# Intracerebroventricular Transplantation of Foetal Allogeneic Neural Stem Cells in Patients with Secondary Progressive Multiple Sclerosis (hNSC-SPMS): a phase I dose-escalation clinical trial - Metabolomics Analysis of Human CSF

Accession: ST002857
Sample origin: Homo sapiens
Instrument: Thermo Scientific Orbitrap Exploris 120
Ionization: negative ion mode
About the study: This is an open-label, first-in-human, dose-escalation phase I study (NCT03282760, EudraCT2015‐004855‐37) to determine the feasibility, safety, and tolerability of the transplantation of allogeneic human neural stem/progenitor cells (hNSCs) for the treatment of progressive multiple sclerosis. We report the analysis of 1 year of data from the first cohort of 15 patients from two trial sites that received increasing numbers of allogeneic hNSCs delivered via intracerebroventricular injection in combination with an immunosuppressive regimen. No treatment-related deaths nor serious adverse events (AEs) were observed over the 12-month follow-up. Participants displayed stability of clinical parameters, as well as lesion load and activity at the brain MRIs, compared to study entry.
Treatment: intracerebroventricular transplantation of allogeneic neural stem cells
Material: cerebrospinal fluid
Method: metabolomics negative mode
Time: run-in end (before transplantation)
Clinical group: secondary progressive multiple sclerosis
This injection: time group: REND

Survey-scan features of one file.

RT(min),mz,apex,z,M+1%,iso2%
0.57,307.9585,2.1e6,1,8,3
0.58,288.9875,1.5e6,-,-,-
0.58,306.9606,2.6e6,1,9,36
0.59,194.9275,2.6e6,-,-,-
0.60,96.9601,1.4e7,-,-,-
0.60,138.9707,3.6e6,1,2,4
0.60,303.0835,2.5e6,1,15,-
0.60,136.8917,1.5e6,-,-,-
0.61,191.0196,2.6e8,1,6,1
0.61,111.0088,1.4e7,-,-,-
0.61,173.0092,7.9e6,1,4,-
0.61,134.8947,4.6e6,-,-,-
0.61,129.0194,2.3e6,1,7,-
0.61,282.9161,1.9e6,1,8,50
0.61,87.0087,1.4e6,1,4,-
0.64,135.0299,2.4e7,1,4,1
0.64,165.0405,1.8e7,1,6,1
0.64,195.0510,4.1e6,1,6,-
0.64,308.0988,3.8e6,1,11,-
0.64,171.0064,1.6e6,-,-,-
0.64,80.9747,1.5e6,-,-,-
0.64,163.8403,5.6e6,-,-,-
0.64,166.8351,3.4e6,-,-,-
0.64,166.8366,1.8e6,-,-,-
0.65,162.8425,1.2e7,-,-,-
0.65,164.8396,1.1e7,-,-,-
0.65,165.8374,5.7e6,-,-,-
0.65,146.8668,4.3e6,-,-,-
0.65,144.8697,3.5e6,-,-,-
0.65,168.8320,2.0e6,-,-,-
0.65,167.8344,1.9e6,-,-,-
0.65,130.8893,2.1e7,1,10,42
0.65,128.8922,1.8e7,-,-,-
0.65,175.0248,4.5e7,1,7,1
0.65,115.0037,1.9e6,-,-,-
0.66,502.6326,1.0e7,1,18,73
0.66,444.6739,8.6e6,-,-,-
0.66,500.6355,6.8e6,-,-,-
0.66,442.6768,6.7e6,-,-,-
0.66,386.7152,5.7e6,-,-,-
0.66,384.7182,5.6e6,-,-,-
0.66,446.6710,5.2e6,-,-,-
0.66,388.7123,3.0e6,-,-,-
0.66,506.6266,3.0e6,-,-,-
0.66,440.6797,2.9e6,-,-,-
0.66,591.5676,2.7e6,-,-,-
0.66,382.7211,2.4e6,-,-,-
0.66,498.6384,2.3e6,-,-,-
0.66,588.5721,2.1e6,-,-,-
0.66,448.6680,1.8e6,-,-,-
0.66,92.9280,1.3e8,-,-,-
0.66,94.9250,8.4e7,-,-,-
0.66,268.8009,4.7e7,-,-,-
0.66,270.7980,3.2e7,-,-,-
0.66,266.8039,3.1e7,-,-,-
0.66,152.8837,1.5e7,-,-,-
0.66,96.9221,1.4e7,-,-,-
0.66,150.8867,1.4e7,-,-,-
0.66,210.8423,1.3e7,-,-,-
0.66,326.7597,1.1e7,-,-,-
0.66,208.8453,1.0e7,-,-,-
0.66,272.7950,9.8e6,-,-,-
0.66,328.7567,9.5e6,-,-,-
0.66,560.5911,8.8e6,-,-,-
0.66,562.5882,7.2e6,-,-,-
0.66,212.8394,6.4e6,-,-,-
0.66,324.7626,5.8e6,-,-,-
0.66,794.4227,5.7e6,-,-,-
0.66,558.5941,5.6e6,-,-,-
0.66,618.5499,5.3e6,-,-,-
0.66,796.4198,5.2e6,-,-,-
0.66,620.5469,5.2e6,-,-,-
0.66,154.8808,4.9e6,-,-,-
0.66,330.7537,4.3e6,-,-,-
0.66,564.5853,4.0e6,-,-,-
0.66,792.4258,3.9e6,-,-,-
0.66,678.5055,3.4e6,-,-,-
0.66,622.5439,3.0e6,-,-,-
0.66,590.5691,2.9e6,-,-,-
0.66,647.5292,2.5e6,-,-,-
0.66,677.5070,2.4e6,-,-,-
0.66,616.5529,2.4e6,-,-,-
0.66,680.5025,2.1e6,-,-,-
0.66,556.5971,2.0e6,-,-,-
0.66,274.7921,1.9e6,-,-,-
0.66,646.5308,1.7e6,-,-,-
0.66,736.4642,1.7e6,-,-,-
0.66,734.4674,1.5e6,-,-,-
0.67,146.9831,2.2e7,-,-,-
0.67,148.9801,7.2e6,-,-,-
0.67,264.8973,3.5e6,-,-,-
0.67,350.8040,3.3e6,-,-,-
0.67,262.9003,3.3e6,-,-,-
0.67,278.8298,2.4e6,-,-,-
0.67,204.9416,2.2e6,-,-,-
0.67,284.7749,1.6e6,-,-,-
0.67,89.0244,6.9e7,1,3,1
0.67,269.0878,2.5e7,1,11,-
0.67,292.8454,1.2e7,-,-,-
0.67,201.0381,9.6e6,-,-,-
0.67,290.8484,8.7e6,-,-,-
0.67,294.8425,5.0e6,-,-,-
0.67,232.8897,4.2e6,-,-,-
0.67,234.8868,4.2e6,-,-,-
0.67,203.0205,2.3e6,-,-,-
0.68,215.0328,1.2e8,1,6,33
0.68,116.9725,4.0e7,1,2,32
0.68,171.0275,1.7e7,-,-,-
0.68,362.9817,1.4e7,-,-,-
0.68,280.9786,1.2e7,-,-,-
0.68,444.9848,7.9e6,-,-,-
0.68,102.9568,5.9e6,-,-,-
0.68,364.9788,4.5e6,-,-,-
0.68,282.9757,4.5e6,-,-,-
0.68,113.0243,4.2e6,1,9,-
0.68,256.9342,4.0e6,-,-,-
0.68,335.0338,3.9e6,-,-,-
0.68,417.0368,3.6e6,-,-,-
0.68,198.9755,3.5e6,-,-,-
0.68,348.9660,3.3e6,-,-,-
0.68,253.0306,3.0e6,-,-,-
0.68,258.9312,2.7e6,-,-,-
0.68,157.0119,2.1e6,-,-,-
0.68,217.0483,2.0e6,-,-,-
0.68,104.9539,1.9e6,-,-,-
0.68,499.0398,1.8e6,-,-,-
0.68,189.0404,1.8e6,-,-,-
0.68,160.9987,1.7e6,-,-,-
0.68,141.0169,1.0e8,1,4,1
0.68,305.0231,2.7e7,1,9,2
0.68,387.0261,2.2e7,1,11,-
0.68,103.0401,1.9e7,-,-,-
0.68,127.0013,1.6e7,1,3,-
0.68,223.0200,1.6e7,1,7,-
0.68,469.0293,1.2e7,1,11,3
0.68,87.0088,8.9e6,-,-,-
0.68,71.0139,8.2e6,-,-,-
0.68,185.0432,7.1e6,-,-,-
0.68,291.0075,5.9e6,-,-,-
0.68,373.0104,5.5e6,1,10,-
0.68,551.0325,5.1e6,1,18,-
0.68,145.0619,4.4e6,-,-,-
0.68,143.0350,4.3e6,-,-,-
0.68,167.0211,4.2e6,-,-,-
0.68,225.0616,3.5e6,-,-,-
0.68,455.0137,3.1e6,1,12,-
0.68,209.0043,2.7e6,-,-,-
0.68,321.0804,2.5e6,-,-,-
0.68,227.0649,2.5e6,-,-,-
0.68,633.0355,2.2e6,1,22,-
0.68,169.0119,1.9e6,-,-,-
0.68,320.9712,1.7e6,-,-,-
0.69,179.0561,4.2e7,1,7,1
0.69,181.0718,7.3e6,1,9,-
0.69,119.0350,6.5e6,-,-,-
0.69,101.0244,6.3e6,1,5,-
0.69,161.0456,5.6e6,1,7,-
0.69,151.0612,5.2e6,-,-,-
0.69,283.1035,5.1e6,-,-,-
0.69,239.0772,4.8e6,1,10,-
0.69,359.1195,2.6e6,1,15,-
0.69,149.0456,1.8e6,-,-,-
0.69,537.0167,1.7e6,-,-,-
0.69,131.0350,1.6e6,-,-,-
0.69,212.0653,1.5e6,-,-,-
0.69,88.0404,1.4e6,-,-,-
0.70,223.0823,2.8e7,1,10,-
0.70,117.0557,1.1e7,1,6,-
0.70,163.0612,8.4e6,-,-,-
0.70,115.0401,7.9e6,-,-,-
0.70,199.0379,3.2e6,-,-,-
0.70,209.0667,3.2e6,-,-,-
0.70,129.0557,2.1e6,-,-,-
0.70,199.0588,1.9e6,-,-,-
0.70,173.0092,1.2e7,-,-,-
0.70,195.0874,1.1e7,1,7,-
0.70,99.0087,8.2e6,-,-,-
0.70,112.0517,8.0e6,-,-,-
0.70,129.0194,7.0e6,-,-,-
0.70,116.0717,5.2e6,-,-,-
0.70,205.0354,5.0e6,-,-,-
0.70,243.0623,4.9e6,-,-,-
0.70,112.9881,4.9e6,-,-,-
0.70,198.0748,3.3e6,-,-,-
0.70,111.0088,2.9e6,-,-,-
0.70,233.0303,2.5e6,-,-,-
0.70,226.9964,2.5e6,-,-,-
0.70,142.9986,2.4e6,-,-,-
0.70,145.0143,2.0e6,-,-,-
0.70,85.0295,1.7e6,-,-,-
0.70,255.0122,1.6e6,-,-,-
0.70,191.0198,1.5e6,-,-,-
0.71,331.0000,2.4e6,1,9,-
0.71,413.0030,1.7e6,1,11,-
0.72,345.0155,1.3e7,-,-,-
0.72,614.9860,2.5e6,1,17,-
0.72,385.0081,1.9e6,1,8,-
0.72,396.9717,1.5e6,1,14,-
0.72,427.0187,6.7e6,1,12,-
0.72,328.9844,6.1e6,-,-,-
0.72,368.9767,4.2e6,1,9,-
0.72,286.9738,3.0e6,1,5,-
0.72,509.0218,2.8e6,-,-,-
0.72,303.0051,2.4e6,1,9,-
0.72,638.9472,1.5e6,-,-,-
0.72,75.0088,1.5e6,-,-,-
0.73,246.9812,9.2e6,-,-,-
0.73,410.9874,7.7e6,1,10,-
0.73,532.9830,3.8e6,1,13,-
0.73,84.9907,1.5e6,-,-,-
0.73,99.0064,1.7e7,-,-,-
0.73,181.0094,1.4e7,1,5,-
0.73,113.0221,5.6e6,-,-,-
0.73,450.9799,3.6e6,1,13,-
0.73,434.9486,1.5e6,-,-,-
0.74,786.9221,1.5e6,-,-,-
0.74,516.9517,2.3e6,1,21,-
0.74,263.0125,8.9e6,-,-,-
0.74,598.9549,3.1e6,-,-,-
0.75,166.9938,1.6e6,-,-,-
0.76,492.9905,5.2e6,-,-,-
0.76,704.9191,1.6e6,1,32,19
0.76,239.0597,1.4e6,-,-,-
0.77,680.9579,2.3e6,-,-,-
0.79,656.9967,1.7e6,-,-,-
0.80,574.9936,4.3e6,1,16,-
0.84,204.9706,3.5e6,-,-,-
0.84,270.9424,1.5e6,1,5,-
0.89,180.0666,1.5e6,1,8,-
0.90,130.0874,2.7e6,1,6,-
1.38,201.0255,8.5e6,1,12,2
1.76,217.0031,2.4e6,1,7,1
1.76,234.9758,1.8e6,-,-,-
1.77,203.0825,4.2e6,1,12,-
1.79,179.0575,2.7e6,1,7,-
1.79,235.9737,2.3e6,1,7,2
1.79,187.0098,3.0e6,1,13,-
1.80,167.0202,2.1e6,-,-,-
1.82,171.1027,1.7e6,1,9,-
1.83,248.0799,4.7e6,2,28,-
1.83,403.1891,3.9e6,1,19,-
1.83,187.1340,2.1e6,1,9,-
1.83,161.0459,4.1e6,1,5,6
1.83,179.0565,3.4e6,1,5,7
1.83,315.1814,1.6e6,1,20,-
1.84,227.0413,5.8e6,-,-,-
1.84,213.0256,1.6e6,-,-,-
1.85,449.1499,1.6e7,1,20,3
1.85,269.1312,1.4e7,1,15,-
1.86,299.0445,2.0e6,1,5,10
1.87,240.0773,2.5e6,-,-,-
1.87,447.1344,2.1e6,-,-,-
1.87,240.0809,1.9e6,-,-,-
1.87,242.1761,7.5e6,1,15,-
1.87,181.0358,1.7e6,-,-,-
1.88,285.0831,4.8e6,1,8,7
1.88,239.0776,2.7e7,-,-,-
1.88,299.0988,9.5e6,-,-,-
1.88,241.0745,1.7e6,-,-,-
1.89,261.0984,3.5e6,1,10,6
1.89,321.1196,1.9e6,-,-,-
1.90,146.0248,1.8e6,1,10,-
1.90,151.0401,2.0e6,1,9,-
1.91,254.0005,1.7e7,1,9,62
1.91,218.0239,6.7e6,1,9,33
1.91,275.0544,5.0e6,1,6,38
1.91,257.9946,1.8e6,-,-,-
1.91,127.0013,1.5e6,-,-,-
1.92,223.0283,7.3e7,1,5,10
1.92,241.0389,2.3e7,1,5,10
1.92,224.0280,1.1e7,-,-,-
1.92,242.0385,3.4e6,-,-,-
1.92,277.0156,3.3e6,1,3,45
1.92,287.0444,2.1e6,-,-,-
1.92,277.1843,2.9e6,1,16,5
1.93,165.0408,2.2e8,1,4,7
1.93,225.0619,5.5e7,1,7,7
1.93,166.0405,2.3e7,1,4,4
1.93,239.0597,1.8e7,1,5,-
1.93,149.0096,1.3e7,1,3,7
1.93,226.0616,5.9e6,1,9,-
1.93,211.0464,5.0e6,1,5,6
1.93,240.0592,2.4e6,-,-,-
1.93,141.0169,5.8e6,1,5,1
1.93,307.1039,1.6e6,-,-,-
1.94,261.0984,8.1e6,1,10,5
1.94,297.1530,6.8e6,1,19,6
1.94,321.1196,2.3e6,1,8,-
1.94,223.0283,1.0e8,1,5,10
1.94,241.0389,2.9e7,1,5,10
1.94,265.1479,1.7e7,1,12,4
1.94,224.0280,1.5e7,1,7,7
1.94,299.0265,4.5e6,-,-,-
1.94,242.0385,4.3e6,1,8,3
1.94,277.0156,2.6e6,-,-,-
1.95,305.0315,1.8e6,-,-,-
1.95,221.1214,1.4e7,1,10,3
1.95,291.2000,2.3e6,1,15,4
1.96,311.1687,1.8e7,1,18,5
1.97,309.1742,3.2e6,-,-,-
1.99,353.2002,2.2e6,1,19,-
1.99,325.1843,1.7e7,1,19,5
1.99,221.8005,2.4e6,-,-,-
1.99,215.1653,2.0e6,1,12,-
1.99,225.7959,1.4e6,-,-,-
2.00,293.1793,4.3e6,1,15,4
2.00,223.7982,3.0e6,-,-,-
2.00,149.0608,1.4e6,1,12,-
2.01,177.0773,6.4e6,1,7,7
2.01,317.0370,4.9e6,-,-,-
2.01,377.0581,2.8e6,1,15,13
2.01,353.0136,1.8e6,-,-,-
2.01,363.0424,1.6e6,-,-,-
2.02,339.1998,9.8e6,1,19,5
2.02,293.1757,2.0e6,1,17,-
2.03,299.0264,2.6e6,1,4,13
2.03,225.0251,3.1e6,-,-,-
2.03,315.0757,3.1e6,-,-,-
2.03,301.0601,1.5e6,-,-,-
2.04,473.2827,1.8e6,-,-,-
2.04,373.0452,3.0e6,1,22,16
2.05,223.0283,3.2e7,1,6,1
2.05,224.0279,4.6e6,1,6,8
2.05,375.0245,2.4e6,1,26,17
2.06,297.0471,8.3e7,1,1,15
2.06,298.0464,1.5e7,1,10,9
2.06,315.0578,1.2e7,1,2,16
2.06,351.0343,4.9e6,-,-,-
2.06,316.0568,2.1e6,1,8,9
2.06,353.0313,1.9e6,-,-,-
2.07,143.1078,2.4e6,1,10,-
2.07,351.0725,1.5e6,-,-,-
2.08,365.0882,7.0e6,1,13,8
2.09,225.0076,1.7e7,1,4,10
2.09,226.0072,2.7e6,-,-,-
2.09,299.1864,1.9e6,1,15,-
2.10,389.3091,5.3e7,1,24,2
2.10,375.2935,1.1e7,1,19,3
2.10,365.2184,6.9e6,1,14,6
2.10,331.0527,2.8e6,-,-,-
2.11,240.0595,5.4e8,1,5,5
2.11,321.0628,2.6e6,-,-,-
2.11,375.0245,1.8e6,-,-,-
2.11,239.0594,2.6e9,1,5,11
2.11,223.0282,1.0e9,1,5,9
2.11,313.0785,1.5e8,1,4,14
2.11,224.0280,1.5e8,1,6,7
2.11,91.0221,3.1e7,-,-,-
2.11,479.1266,2.7e7,1,32,20
2.11,165.0409,2.6e7,1,7,7
2.11,314.0775,2.6e7,1,11,-
2.11,297.0471,1.7e7,-,-,-
2.11,243.0532,8.3e6,-,-,-
2.11,91.0212,6.6e6,-,-,-
2.11,241.0392,6.5e6,-,-,-
2.11,149.0096,5.5e6,-,-,-
2.11,275.0364,4.7e6,-,-,-
2.11,298.0464,3.2e6,-,-,-
2.11,227.0219,3.2e6,-,-,-
2.11,74.9908,2.7e6,-,-,-
2.11,299.0440,2.5e6,-,-,-
2.11,166.0405,2.5e6,-,-,-
2.11,74.9900,2.3e6,-,-,-
2.11,351.0344,2.2e6,-,-,-
2.11,277.0332,2.0e6,-,-,-
2.12,225.0076,1.7e7,1,4,12
2.12,226.0069,2.6e6,-,-,-
2.13,299.0808,1.5e7,-,-,-
2.13,285.0652,5.4e6,-,-,-
2.13,315.0578,3.6e6,-,-,-
2.13,371.0658,1.4e6,-,-,-
2.14,373.0452,1.6e6,1,27,-
2.14,395.2441,1.6e6,-,-,-
2.14,375.2936,1.2e7,1,19,2
2.14,141.0169,3.0e6,-,-,-
2.14,365.2647,2.0e6,1,23,-
2.14,375.0245,2.6e6,1,24,17
2.14,243.1965,2.5e6,-,-,-
2.14,503.0306,2.5e6,1,37,49
2.14,377.0037,1.4e6,-,-,-
2.15,227.1652,2.3e6,1,12,-
2.15,169.1234,1.5e6,-,-,-
2.15,371.2438,1.5e6,-,-,-
2.16,595.1017,2.0e6,1,53,35
2.16,299.0806,4.6e8,1,2,10
2.16,300.0808,7.0e7,1,13,5
2.16,285.0652,3.9e7,1,5,9
2.16,286.0647,5.6e6,1,10,-
2.16,167.0201,4.5e6,-,-,-
2.16,209.0307,2.6e6,-,-,-
2.17,445.1995,2.5e8,1,23,4
2.17,431.1840,4.7e7,1,22,3
2.17,421.1553,3.5e7,1,22,27
2.17,448.1743,8.0e6,-,-,-
2.17,355.1678,3.5e6,-,-,-
2.17,397.1902,2.8e6,1,15,14
2.17,385.1785,2.6e6,-,-,-
2.17,428.1845,2.1e6,-,-,-
2.17,374.2449,7.8e6,1,18,-
2.17,434.2661,7.3e6,1,23,-
